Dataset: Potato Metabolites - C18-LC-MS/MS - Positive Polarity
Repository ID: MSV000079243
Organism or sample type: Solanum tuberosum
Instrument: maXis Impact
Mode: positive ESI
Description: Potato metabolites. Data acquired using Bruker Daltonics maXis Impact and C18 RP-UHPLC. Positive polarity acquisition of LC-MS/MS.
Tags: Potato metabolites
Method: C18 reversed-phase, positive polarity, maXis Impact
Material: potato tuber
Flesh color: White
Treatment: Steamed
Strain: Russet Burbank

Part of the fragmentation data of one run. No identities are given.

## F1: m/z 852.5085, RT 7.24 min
# tall (33-100%)
852.509
# medium (8-33%)
84.088	129.101	136.079	850.475	116.076	589.027	584.322	160.081	605.656	119.084	219.146	187.144	255.124	164.102	117.079	237.129	130.070	539.313	140.064	612.004	426.325	470.202	617.264	119.051	358.210	503.505	528.302	670.949	521.169	521.905	635.978	674.859	850.519	439.157	467.898

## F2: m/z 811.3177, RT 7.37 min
# tall (33-100%)
425.137
# medium (8-33%)
426.138	427.135
# short (0-8%)
409.162	428.138	410.166	120.085	425.233	428.357

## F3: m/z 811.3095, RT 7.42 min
# tall (33-100%)
425.135
# medium (8-33%)
426.139	409.159	427.137
# short (0-8%)
120.084	410.153	187.139	110.072	260.079	271.145	175.053	367.127	237.122	283.006	351.241	377.239	130.112	486.545	329.179	806.427	618.851	95.091	199.070	199.103	129.105	142.087	425.084	183.112	186.942	448.530	132.985	364.944	359.936	600.179	798.148	369.233

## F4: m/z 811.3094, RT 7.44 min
# tall (33-100%)
425.135	426.139
# medium (8-33%)
409.163	427.133	410.166	129.101	311.180	425.205	625.736	101.071
# short (0-8%)
177.101	185.163	231.101	86.095	296.270	322.120	723.351	675.992	211.142	316.170	428.899	504.264	526.280	178.110	233.127	482.331	647.094	720.333	390.083	678.299	159.089	257.221	633.139	120.075	190.092	344.175

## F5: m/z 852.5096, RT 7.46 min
# tall (33-100%)
852.502
# medium (8-33%)
187.142	409.158	151.034	93.043	281.150	129.110	359.122	216.096	245.132	86.008	844.280	183.118	793.627	200.073	116.072	850.790	123.119	186.092	228.139	850.491	120.087	373.099	130.096	616.736	125.069	136.074	558.242	703.004	781.380	486.764	412.210	573.484	330.105	516.094	827.746

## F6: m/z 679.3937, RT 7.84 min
# tall (33-100%)
409.173	293.209	294.210	622.030
# medium (8-33%)
410.177	316.679	118.066	193.098	102.052	540.034	407.143	669.395
# short (0-8%)
276.915	411.194	443.135	451.305	539.960	310.118	394.094	227.106	284.161	294.131	178.989	324.905	412.856	649.011	180.907	385.130	503.313	540.353	622.149	315.957	350.719	400.228	484.258	153.192

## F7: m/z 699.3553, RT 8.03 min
# tall (33-100%)
699.359
# medium (8-33%)
537.312
# short (0-8%)
112.997	341.142	120.083	171.111	201.010	497.062	122.071	453.149	166.990	211.036	639.262	223.118	308.042	84.101	104.067	303.927	472.144	227.098	244.160	376.266	402.958	677.745	119.047	286.846	502.743	490.936	664.871	674.364	198.084	283.157	383.007	386.830	580.163	235.108

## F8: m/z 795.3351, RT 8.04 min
# tall (33-100%)
409.158
# medium (8-33%)
410.161	407.148	187.116	186.138	214.135	330.983	744.059	184.082	87.090	453.170	469.145	255.899	231.043	555.985	472.194	353.276	315.195	351.950	371.897	502.275	588.225	428.907	454.246	519.079	217.133	635.904	215.145	420.234	411.167	784.702
# short (0-8%)
310.216	314.260	409.426	503.189	682.672

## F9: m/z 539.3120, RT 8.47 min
# tall (33-100%)
483.247
# medium (8-33%)
104.108	337.272	484.253	146.981
# short (0-8%)
176.988	184.070	107.088	359.262	81.067	163.150	337.206	455.181	473.193	319.206	124.999	105.067	119.088	502.330	131.091	136.074	97.066	426.699	483.047	443.759	86.094	473.238	362.680	175.103	338.279	450.009	119.064	308.949	503.438	175.154	503.333

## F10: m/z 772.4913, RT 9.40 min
# tall (33-100%)
772.491
# medium (8-33%)
459.081	349.707	399.071	203.056	260.207	586.308	600.066	436.497	245.236	305.117	597.726	400.825	315.180	393.988	479.239	518.920	195.006	307.016	544.780	764.761	154.984	769.299
# short (0-8%)
650.618

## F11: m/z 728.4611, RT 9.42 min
# tall (33-100%)
728.462
# medium (8-33%)
104.076	169.057	134.088	622.025
# short (0-8%)
540.000	356.365	149.100	200.137	292.232	623.028	243.111	637.353	284.946	331.968	342.940	614.634	624.039	698.739	716.303	158.078	173.135	324.132	365.103	581.044	154.079	162.077	227.089	411.371	213.219	359.151	420.014	443.231	463.282	645.334	141.886

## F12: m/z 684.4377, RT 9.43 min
# tall (33-100%)
684.437
# medium (8-33%)
622.029
# short (0-8%)
623.031	253.994	664.927	204.922	259.096	287.965	133.088	382.038	676.255	162.076	471.145	411.056	468.204	228.130	387.049	203.138	507.842	681.461	419.217	431.757	160.095	247.098	302.137	344.994	365.111	526.279	490.324	645.814	171.064	184.071	435.206	474.203	487.299	169.047

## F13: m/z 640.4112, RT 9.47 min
# tall (33-100%)
640.408
# short (0-8%)
404.020	303.158	203.975	209.013	554.359	165.056	628.290	259.086	90.067	120.082	157.065	246.936	438.876	543.825	638.393	308.139	554.302	591.384	219.015	391.907	409.156	210.043	249.144	365.176	617.467	221.092	243.118	461.863	474.888	622.016	167.139	222.110	310.966	603.251	636.851

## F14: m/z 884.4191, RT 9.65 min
# tall (33-100%)
552.499	553.498	162.076
# medium (8-33%)
486.183	324.128	760.183	280.263	144.063	325.134	534.488	245.227	283.023	115.036	618.229	262.248	554.501
# short (0-8%)
598.137	119.079	298.273	176.033	488.187	166.136	250.259	272.260	468.168	648.237	552.189	306.120	619.212	555.511	761.182	187.069	501.174	666.627	338.116	587.547

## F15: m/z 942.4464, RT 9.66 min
# tall (33-100%)
536.500	537.502
# medium (8-33%)
922.231	760.192	486.178	247.083	324.127	433.151	145.051	162.074	85.030	298.274	281.273	408.159	144.066	117.053	205.965	280.269	426.411	640.213	843.367	133.049	256.099	270.088	892.240	298.307	570.956	540.852	115.040	124.031	229.072	262.032	339.033	86.045	222.107	294.122

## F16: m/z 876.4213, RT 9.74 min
# tall (33-100%)
536.501	162.076	324.130	298.275	537.505
# medium (8-33%)
486.181	538.514	261.040	760.191	133.053	145.050	210.051	163.062	325.134	245.230	487.188	618.226	144.068	288.096	280.258	619.984
# short (0-8%)
306.120	326.134	369.050	432.155	619.223	619.039	436.226	598.135	485.242	85.026	91.042	610.250	515.091	599.150	221.233

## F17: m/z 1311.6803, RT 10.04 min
# tall (33-100%)
552.498	553.501
# medium (8-33%)
261.036	598.135	1149.623	162.076	1150.635	1311.681	298.268	761.188
# short (0-8%)
554.506	1151.631	760.189	437.068	98.065	280.269	621.550	99.020	186.084	169.060	324.130	599.145	306.109	553.050	571.544	100.084	812.524	324.074	600.152	1192.648	760.753	263.041	720.925	1151.689	1296.092	678.639

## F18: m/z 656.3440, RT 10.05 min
# tall (33-100%)
552.496	261.037	553.502	162.076
# medium (8-33%)
280.263	109.030	262.255	144.065	298.275	598.136	534.485
# short (0-8%)
119.088	145.049	112.075	314.269	554.509	264.320	255.254	262.050	636.287	535.495	263.242	163.164	186.095	245.228	109.103	126.083	220.212	83.085	338.104	81.031	93.072	299.274	138.055	162.137	127.044

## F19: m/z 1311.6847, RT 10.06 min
# tall (33-100%)
552.497	553.501
# medium (8-33%)
261.037	598.138	1149.630	1311.691	162.075	1150.633	760.188	554.504
# short (0-8%)
599.141	298.270	761.191	324.129	280.261	1151.645	437.064	762.200	552.581	1152.619	262.033	272.256	555.502	204.089	535.475	534.483	552.678	250.149	361.004	989.559	512.059	288.111	553.382	144.069	821.642	306.112

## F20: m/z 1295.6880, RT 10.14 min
# tall (33-100%)
536.503	537.505
# medium (8-33%)
261.035	598.140	760.192	1295.688	538.512	1133.635	162.076	1134.643	599.143
# short (0-8%)
761.200	298.272	437.066	762.189	518.490	262.251	799.165	697.952	324.125	204.088	325.132	1005.035	535.726	306.115	245.239	280.269	652.384	750.576	989.669	1135.651	163.074	519.486	600.139	182.078	1114.055

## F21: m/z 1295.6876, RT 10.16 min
# tall (33-100%)
536.502	537.507
# medium (8-33%)
598.138	261.036	162.075	1133.633	760.192	1295.692	1134.637
# short (0-8%)
599.143	538.512	437.067	761.196	298.274	262.041	536.606	163.083	1135.637	698.555	280.258	600.135	518.503	225.023	324.128	98.982	473.294	299.276	537.218	762.201	937.518	909.920	539.509	144.059	602.343	1134.540	519.497

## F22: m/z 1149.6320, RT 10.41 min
# tall (33-100%)
552.499	1149.629	598.135	553.501
# medium (8-33%)
298.267	261.038	162.075	555.519	254.955	729.540	163.082	338.112	636.585	554.501	261.074	534.485	1083.893
# short (0-8%)
261.225	734.549	399.084	525.017	554.828	697.820	928.676	821.408	161.140	535.511	621.099	812.526	133.056	164.082	365.134	520.176	599.131	439.918	536.500

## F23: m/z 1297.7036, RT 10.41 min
# tall (33-100%)
538.521	539.524	162.077
# medium (8-33%)
598.143	261.035	760.194	1135.638	1136.652	599.131	761.197	540.523	163.085	1297.720	97.032	437.072	127.046	1172.606
# short (0-8%)
539.703	198.070	288.106	162.048	282.274	309.047	203.045	290.243	664.686	289.100	381.060	648.718	538.363	922.270	324.133	503.296	727.603	538.694	100.989

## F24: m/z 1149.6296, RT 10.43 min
# tall (33-100%)
552.498	553.502
# medium (8-33%)
1149.630	598.139	261.037	162.076	554.502
# short (0-8%)
298.273	599.141	534.486	437.064	555.513	280.263	163.079	535.483	262.040	263.242	262.251	299.279	728.529

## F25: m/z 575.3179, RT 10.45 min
# tall (33-100%)
162.076	552.497	261.038	553.501
# medium (8-33%)
280.264	298.273	163.061	262.253	127.039	109.029	98.986	145.049	144.064	534.486	356.280	96.048
# short (0-8%)
126.057	554.507	262.043	326.269	272.261	264.241	95.083	535.491	115.059	133.098	97.026	245.225	91.057	114.055	84.048	299.273	97.067	105.076	120.090	250.249

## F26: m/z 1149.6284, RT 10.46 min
# tall (33-100%)
552.499	553.502
# medium (8-33%)
598.138	261.037	1149.629	162.076
# short (0-8%)
554.503	298.274	599.139	280.264	437.070	534.488	555.505	262.040	262.252	144.064	272.257	263.239	299.274	535.490

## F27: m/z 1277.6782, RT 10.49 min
# tall (33-100%)
518.491	598.141	519.496	261.036
# medium (8-33%)
760.182	324.127	262.251	1277.681	1115.620	437.063	520.503	936.533	162.077	500.483	599.141	1116.635	760.497	761.195	365.102	262.033	1071.360	105.068	744.698	1117.677
# short (0-8%)
204.086	1016.368	941.883	137.093	937.555	700.617	724.185	163.148	593.485	761.532	175.153	233.070

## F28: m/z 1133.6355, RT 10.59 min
# tall (33-100%)
536.503	537.507
# medium (8-33%)
162.074	1133.641	598.137	261.037	538.512
# short (0-8%)
298.279	537.372	599.130	163.087	146.018	336.271	539.506	600.128	685.922	295.104	536.224	536.390	531.671	164.997	259.788	113.130	171.871	538.570	636.576	760.194	501.785	634.626	156.065	262.249	542.028	316.757	468.338	250.250	784.228

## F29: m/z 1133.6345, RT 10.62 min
# tall (33-100%)
536.504
# medium (8-33%)
537.505	261.039	598.139	162.075	298.276	538.503	1133.642
# short (0-8%)
598.191	128.065	536.628	262.037	275.121	276.111	203.051	599.143	796.521	121.097	320.095	540.501	944.888	184.023	434.149	519.478	554.528	163.057	219.201	274.950	239.251	437.059	449.128	109.102	280.271	311.296	370.871	650.609

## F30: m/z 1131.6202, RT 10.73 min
# tall (33-100%)
534.488	535.490	261.036	516.476	262.250	162.076	1131.620
# medium (8-33%)
598.136	952.532	536.502	517.475	518.479	246.224	145.047	534.628	296.251	109.029	776.510	514.397	839.158	615.453	498.490	599.143
# short (0-8%)
134.107	180.194	204.098	205.193	437.057	953.574	954.519	139.152	272.263	600.130	948.351	948.449	261.100
